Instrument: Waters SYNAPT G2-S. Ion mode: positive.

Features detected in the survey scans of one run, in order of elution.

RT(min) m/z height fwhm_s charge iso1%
1.10 216.033 4.2e3 24 - -
1.18 231.084 1.9e4 17 1 11
1.18 379.086 6.9e3 23 1 15
1.18 357.104 6.1e3 20 - -
1.18 384.188 4.5e3 32 1 20
1.18 112.051 4.4e3 25 - -
1.18 269.111 4.4e3 28 - -
1.18 268.971 3.6e3 17 - -
1.24 241.155 3.4e4 33 1 13
1.24 245.161 1.4e4 16 - -
1.24 125.024 1.1e4 12 - -
1.24 341.048 5.4e3 16 - -
1.24 199.108 5.3e3 25 - -
1.32 174.124 3.5e4 21 1 8
1.32 144.066 1.4e4 13 - -
1.32 326.087 1.2e4 16 - -
1.32 196.097 7.0e3 16 - -
1.32 253.116 6.3e3 21 - -
1.32 348.069 3.4e3 16 - -
1.38 153.066 6.7e4 16 1 7
1.38 276.144 2.6e4 12 - -
1.38 343.063 1.6e4 16 - -
1.38 256.118 1.5e4 16 - -
1.38 136.040 1.4e4 20 - -
1.46 229.155 2.3e5 44 1 11
1.46 154.050 7.3e4 15 - -
1.46 120.081 3.3e4 15 1 9
1.46 311.073 1.1e4 15 - -
1.46 251.137 3.8e3 12 - -
1.52 260.149 1.9e4 20 - -
1.52 203.082 1.8e4 16 1 13
1.52 182.068 1.7e4 16 - -
1.52 407.115 1.4e4 16 - -
1.52 239.100 1.1e4 16 - -
1.52 221.092 9.8e3 16 - -
1.52 182.080 9.7e3 41 - -
1.52 175.087 9.1e3 16 - -
1.52 166.050 9.1e3 16 - -
1.52 184.060 6.5e3 12 - -
1.52 130.066 5.6e3 16 - -
1.52 157.076 4.8e3 12 - -
1.52 218.139 4.6e3 15 - -
1.52 232.064 4.4e3 16 - -
1.57 257.113 1.5e4 12 1 14
1.65 262.165 6.1e4 17 - -
1.65 150.092 1.6e4 17 - -
1.65 249.085 1.5e4 20 - -
1.65 227.103 1.2e4 29 - -
1.65 155.057 1.1e4 17 - -
1.65 139.051 4.8e3 12 - -
1.71 167.057 1.4e5 17 1 8
1.71 290.160 4.6e4 25 1 14
1.71 303.095 4.3e4 25 - -
1.71 124.040 3.3e4 20 - -
1.71 367.150 3.1e4 25 - -
1.71 152.033 1.7e4 17 - -
1.71 231.084 1.7e4 17 - -
1.71 223.106 1.0e4 29 - -
1.71 171.088 9.2e3 17 - -
1.71 381.078 8.1e3 22 - -
1.71 288.144 7.6e3 24 - -
1.71 171.064 6.7e3 25 - -
1.71 178.123 5.7e3 25 - -
1.71 316.097 3.5e3 29 - -
1.79 327.069 2.0e5 17 - -
1.79 120.082 1.9e5 17 - -
1.79 121.029 5.1e4 24 - -
1.79 129.055 4.1e4 17 - -
1.79 256.118 3.6e4 17 - -
1.79 166.086 3.0e4 17 - -
1.79 417.100 2.2e4 17 - -
1.79 181.097 2.2e4 24 - -
1.79 184.097 2.1e4 17 - -
1.79 166.073 1.8e4 12 - -
1.79 110.035 1.2e4 12 - -
1.79 118.087 1.1e4 17 - -
1.79 127.039 1.0e4 17 - -
1.79 138.092 8.0e3 24 - -
1.79 204.066 6.6e3 29 - -
1.79 126.055 5.9e3 17 - -
1.79 269.150 5.3e3 34 - -
1.79 224.128 4.8e3 37 - -
1.79 124.076 4.7e3 17 - -
1.79 224.092 4.6e3 33 - -
1.79 226.069 4.3e3 12 - -
1.79 132.066 4.2e3 17 - -
1.79 353.085 4.1e3 22 - -
1.79 291.096 4.1e3 17 - -
1.79 150.056 4.1e3 46 - -
1.79 303.071 3.8e3 12 - -
1.85 247.129 7.2e4 12 1 12
1.85 132.045 5.5e4 12 - -
1.85 346.222 4.0e4 21 - -
1.85 201.124 3.9e4 17 - -
1.85 367.063 2.4e4 17 - -
1.85 279.134 1.6e4 20 - -
1.85 229.118 1.0e4 29 - -
1.85 274.165 1.0e4 21 - -
1.85 170.081 1.0e4 13 - -
1.85 221.092 1.0e4 17 - -
1.85 137.046 9.3e3 17 - -
1.85 369.081 9.2e3 29 - -
1.85 183.077 9.1e3 17 - -
1.85 175.087 8.7e3 13 - -
1.85 222.075 8.4e3 21 - -
1.85 255.084 8.4e3 25 - -
1.85 164.108 8.2e3 12 - -
1.85 240.123 7.9e3 29 - -
1.85 269.111 7.5e3 17 - -
1.85 208.097 7.2e3 29 - -
1.85 116.071 6.7e3 42 - -
1.85 226.108 6.2e3 25 - -
1.85 194.118 5.1e3 25 - -
1.85 209.093 5.0e3 41 - -
1.85 212.091 5.0e3 29 - -
1.85 285.145 4.6e3 17 - -
1.85 254.102 4.6e3 58 - -
1.85 178.087 4.0e3 29 - -
1.85 241.120 3.8e3 33 - -
1.93 207.111 2.7e5 16 - -
1.93 151.039 1.0e5 16 - -
1.93 126.092 9.4e4 21 - -
1.93 206.045 4.0e4 17 - -
1.93 132.103 3.6e4 16 - -
1.93 209.128 2.5e4 16 - -
1.93 275.110 1.9e4 9 - -
1.93 197.093 1.9e4 12 - -
1.93 213.124 1.6e4 16 - -
1.93 174.092 1.3e4 16 - -
1.93 178.050 1.2e4 20 - -
1.93 314.160 1.2e4 16 - -
1.93 123.045 1.1e4 21 - -
1.93 148.113 1.1e4 16 - -
1.93 255.134 1.0e4 16 - -
1.93 245.099 8.9e3 20 - -
1.93 196.097 8.6e3 25 - -
1.93 198.113 7.5e3 21 - -
1.93 156.077 7.4e3 12 - -
1.93 195.113 6.3e3 24 - -
1.93 237.124 5.5e3 12 - -
1.93 183.113 5.0e3 16 - -
1.93 154.087 4.6e3 34 - -
1.93 238.107 4.3e3 38 - -
1.93 439.121 4.3e3 26 - -
1.93 222.113 3.8e3 29 - -
1.93 218.082 3.5e3 34 - -
1.93 179.082 3.5e3 16 - -
1.93 413.106 3.5e3 21 - -
1.99 188.071 3.9e5 17 - -
1.99 181.072 3.0e5 21 - -
1.99 211.058 2.2e5 12 - -
1.99 146.061 1.8e5 17 - -
1.99 316.176 8.7e4 12 - -
1.99 144.081 6.3e4 34 - -
1.99 118.066 5.8e4 17 - -
1.99 385.147 4.7e4 21 1 19
1.99 399.126 4.5e4 17 1 17
1.99 136.062 4.3e4 12 - -
1.99 205.098 3.7e4 17 - -
1.99 302.196 3.1e4 17 1 17
1.99 235.108 1.6e4 17 - -
1.99 136.040 1.3e4 24 - -
1.99 190.087 1.3e4 12 - -
1.99 281.150 8.9e3 17 - -
1.99 387.162 8.3e3 26 - -
1.99 164.071 8.1e3 29 - -
1.99 134.061 8.1e3 21 - -
1.99 344.207 7.9e3 17 - -
1.99 176.071 7.2e3 38 - -
1.99 137.061 6.7e3 41 - -
1.99 160.076 6.5e3 29 - -
1.99 340.102 6.3e3 33 - -
1.99 308.123 5.8e3 21 - -
1.99 267.134 5.7e3 29 - -
1.99 153.055 5.6e3 24 - -
1.99 215.089 4.9e3 34 - -
1.99 326.160 4.8e3 34 - -
1.99 258.078 4.3e3 16 - -
1.99 163.040 4.0e3 21 - -
1.99 304.120 3.9e3 26 - -
1.99 234.077 3.9e3 42 - -
1.99 223.059 3.9e3 37 - -
1.99 262.108 3.8e3 34 - -
1.99 125.060 3.6e3 29 - -
1.99 252.086 3.6e3 25 - -
1.99 236.128 3.6e3 24 - -
1.99 260.092 3.5e3 58 - -
2.05 190.050 1.1e5 17 - -
2.05 162.055 6.5e4 16 - -
2.05 317.121 4.9e4 12 - -
2.05 185.081 2.3e4 34 - -
2.05 362.085 1.4e4 24 - -
2.05 261.124 1.3e4 21 - -
2.05 251.139 1.2e4 16 - -
2.05 227.125 8.0e3 16 - -
2.05 295.165 7.4e3 16 - -
2.05 149.060 6.5e3 29 - -
2.05 180.102 6.3e3 37 - -
2.05 258.113 5.8e3 38 - -
2.05 253.118 5.7e3 29 - -
2.05 236.092 5.3e3 29 - -
2.05 186.055 5.0e3 26 - -
2.05 437.105 4.9e3 34 - -
2.05 441.173 4.1e3 21 - -
2.05 194.081 4.0e3 34 - -
2.05 251.090 4.0e3 38 - -
2.05 383.095 3.7e3 21 - -
2.14 197.129 4.3e4 13 - -
2.14 210.113 4.1e4 12 - -
2.14 272.093 2.2e4 17 - -
2.14 341.085 2.1e4 12 - -
2.14 223.143 1.4e4 29 - -
2.14 156.102 1.4e4 26 - -
2.14 383.131 1.1e4 21 - -
2.14 241.105 1.1e4 29 - -
2.14 250.106 1.0e4 21 - -
2.14 239.090 8.6e3 21 - -
2.14 439.157 7.6e3 21 - -
2.14 193.049 7.3e3 21 - -
2.14 403.158 6.4e3 21 - -
2.14 325.126 6.4e3 24 - -
2.14 165.054 6.2e3 33 - -
2.14 409.110 6.0e3 21 - -
2.14 365.084 5.4e3 22 - -
2.14 195.065 5.3e3 53 - -
2.14 209.115 5.2e3 21 - -
2.14 357.115 5.1e3 17 - -
2.14 423.089 5.0e3 21 - -
2.14 425.142 4.9e3 21 - -
2.14 427.157 4.7e3 17 - -
2.14 225.074 3.8e3 50 - -
2.14 181.086 3.8e3 41 - -
2.14 211.096 3.6e3 25 - -
2.14 407.094 3.5e3 29 - -
2.14 278.102 3.5e3 24 - -
2.20 340.176 2.5e4 12 1 20
2.20 401.141 2.1e4 17 - -
2.20 395.094 2.1e4 26 - -
2.20 429.209 1.7e4 17 - -
2.20 393.079 1.2e4 24 - -
2.20 192.066 1.2e4 22 - -
2.20 381.115 1.1e4 13 - -
2.20 263.103 9.2e3 38 - -
2.20 192.103 8.8e3 38 - -
2.20 152.071 8.4e3 36 - -
2.20 342.191 8.1e3 24 - -
2.20 179.070 7.7e3 26 - -
2.20 203.082 6.4e3 17 - -
2.20 245.092 6.2e3 22 - -
2.20 207.065 5.3e3 41 - -
2.20 219.064 5.1e3 29 - -
2.20 379.100 5.1e3 29 - -
2.20 313.123 4.1e3 24 - -
2.20 119.086 3.6e3 66 - -
2.20 225.124 3.5e3 46 - -
2.28 287.100 2.1e6 22 - -
2.28 130.051 1.4e6 13 - -
2.28 265.119 9.1e5 13 - -
2.28 248.092 2.5e5 13 - -
2.28 136.076 2.0e5 13 - -
2.28 129.067 1.8e5 13 - -
2.28 247.108 1.5e5 13 - -
2.28 147.077 9.9e4 13 - -
2.28 219.113 4.4e4 17 - -
2.28 266.139 3.3e4 29 - -
2.28 220.097 3.3e4 13 - -
2.28 243.134 2.5e4 17 - -
2.28 220.061 2.3e4 17 - -
2.28 174.055 7.0e3 26 - -
2.28 202.086 5.7e3 21 - -
2.28 231.113 5.1e3 25 - -
2.34 118.066 5.1e5 17 - -
2.34 177.055 3.5e4 25 1 12
2.34 123.045 2.5e4 17 - -
2.34 145.029 1.9e4 21 - -
2.34 330.191 1.3e4 13 - -
2.34 319.127 1.3e4 21 - -
2.34 180.066 8.7e3 17 - -
2.34 309.083 7.2e3 12 - -
2.34 255.103 3.6e3 50 - -
2.42 292.158 2.6e5 16 - -
2.42 130.067 2.9e4 24 1 8
2.42 391.100 2.2e4 29 - -
2.42 147.045 1.5e4 46 - -
2.42 232.095 1.5e4 16 - -
2.42 443.190 1.0e4 29 - -
2.42 229.105 8.7e3 29 - -
2.42 326.196 8.6e3 16 - -
2.42 425.178 6.7e3 34 - -
2.42 397.110 6.6e3 29 - -
2.42 231.064 4.7e3 41 - -
2.42 105.071 4.3e3 58 - -
2.48 283.116 6.5e4 20 - -
2.48 350.087 1.0e4 20 - -
2.48 316.212 9.0e3 21 - -
2.48 204.065 8.5e3 29 - -
2.48 427.193 8.5e3 41 - -
2.48 146.061 7.7e3 20 - -
2.48 423.163 6.9e3 25 1 28
2.48 237.075 6.4e3 50 - -
2.48 353.084 5.1e3 29 - -
2.48 304.117 4.8e3 21 - -
2.48 469.204 4.6e3 46 - -
2.48 107.050 3.7e3 70 - -
2.48 311.147 3.6e3 24 - -
2.54 302.197 4.4e4 16 1 16
2.54 381.117 3.4e4 16 - -
2.54 239.090 1.5e4 16 - -
2.54 367.136 1.4e4 16 - -
2.54 269.137 1.2e4 16 - -
2.54 205.086 8.3e3 37 - -
2.54 265.106 7.8e3 12 - -
2.54 191.107 4.2e3 29 - -
2.54 463.121 4.1e3 25 - -
2.54 309.131 3.5e3 33 - -
2.54 263.090 3.4e3 42 - -
2.54 465.136 3.4e3 29 - -
2.62 369.152 2.6e5 17 - -
2.62 225.110 2.0e5 17 - -
2.62 374.085 4.6e4 17 - -
2.62 135.045 3.6e4 24 - -
2.62 471.220 1.6e4 17 - -
2.62 193.122 9.5e3 20 - -
2.62 149.097 7.5e3 17 - -
2.62 180.102 6.6e3 17 - -
2.62 250.107 6.1e3 17 - -
2.62 373.147 6.1e3 20 - -
2.62 135.118 6.1e3 16 - -
2.62 355.100 5.8e3 12 - -
2.62 107.086 5.4e3 17 - -
2.62 251.126 4.1e3 20 - -
2.68 211.145 1.7e5 20 - -
2.68 288.085 3.5e4 13 - -
2.68 328.212 2.6e4 17 1 18
2.68 387.126 9.5e3 17 - -
2.68 425.141 8.7e3 20 - -
2.68 266.103 8.3e3 25 - -
2.68 297.146 4.2e3 20 - -
2.76 307.079 3.4e4 17 - -
2.76 451.194 2.3e4 17 1 23
2.76 199.022 1.8e4 29 - -
2.76 177.128 1.7e4 22 - -
2.76 105.034 1.2e4 17 - -
2.76 411.201 1.0e4 17 - -
2.76 429.211 8.6e3 29 - -
2.76 237.074 8.3e3 20 - -
2.76 217.160 7.5e3 13 - -
2.82 121.029 1.5e5 25 - -
2.82 232.986 6.3e4 17 1 7
2.82 442.982 2.6e4 17 - -
2.82 226.969 1.6e4 17 - -
2.82 652.977 1.4e4 17 - -
2.82 148.076 1.1e4 17 - -
2.82 267.996 7.5e3 17 - -
2.82 436.964 7.0e3 17 - -
2.82 285.185 6.2e3 32 - -
2.82 193.086 5.4e3 17 - -
2.82 179.987 5.4e3 17 - -
2.82 163.007 3.8e3 17 - -
2.90 344.207 2.9e4 37 1 15
2.90 296.150 2.3e4 29 - -
2.90 397.110 1.1e4 20 - -
2.90 349.090 1.1e4 29 - -
2.90 175.149 9.3e3 29 - -
2.90 151.076 6.4e3 16 - -
2.90 133.102 5.9e3 41 - -
2.90 233.080 4.2e3 16 - -
2.90 409.110 3.7e3 20 - -
2.96 279.132 2.2e5 12 - -
2.96 257.150 1.1e5 12 - -
2.96 399.126 2.5e4 17 1 19
2.96 316.212 1.8e4 25 - -
2.96 208.095 1.6e4 20 - -
2.96 407.094 1.5e4 20 - -
2.96 240.124 1.4e4 25 - -
2.96 223.095 1.1e4 20 - -
2.96 305.186 9.7e3 17 - -
2.96 427.193 8.4e3 17 - -
2.96 221.079 8.0e3 17 - -
2.96 471.220 7.9e3 17 - -
2.96 129.067 5.3e3 20 - -
2.96 227.126 5.1e3 17 - -
2.96 262.106 5.0e3 17 - -
2.96 307.116 3.9e3 20 - -
2.96 281.136 3.4e3 29 - -
3.02 451.194 1.6e4 15 - -
3.02 207.101 5.5e3 49 - -
3.02 246.075 4.4e3 12 - -
3.02 367.101 4.2e3 15 - -
3.02 120.082 4.1e3 33 - -
3.02 455.225 4.0e3 24 - -
3.10 463.158 8.3e3 24 - -
3.10 323.158 6.6e3 21 - -
3.10 395.133 6.0e3 17 - -
3.10 425.142 4.8e3 20 - -
3.10 467.189 4.2e3 20 - -
3.16 191.071 8.0e4 20 - -
3.16 288.085 2.1e4 17 - -
3.16 267.121 1.0e4 21 - -
3.16 393.116 8.9e3 17 - -
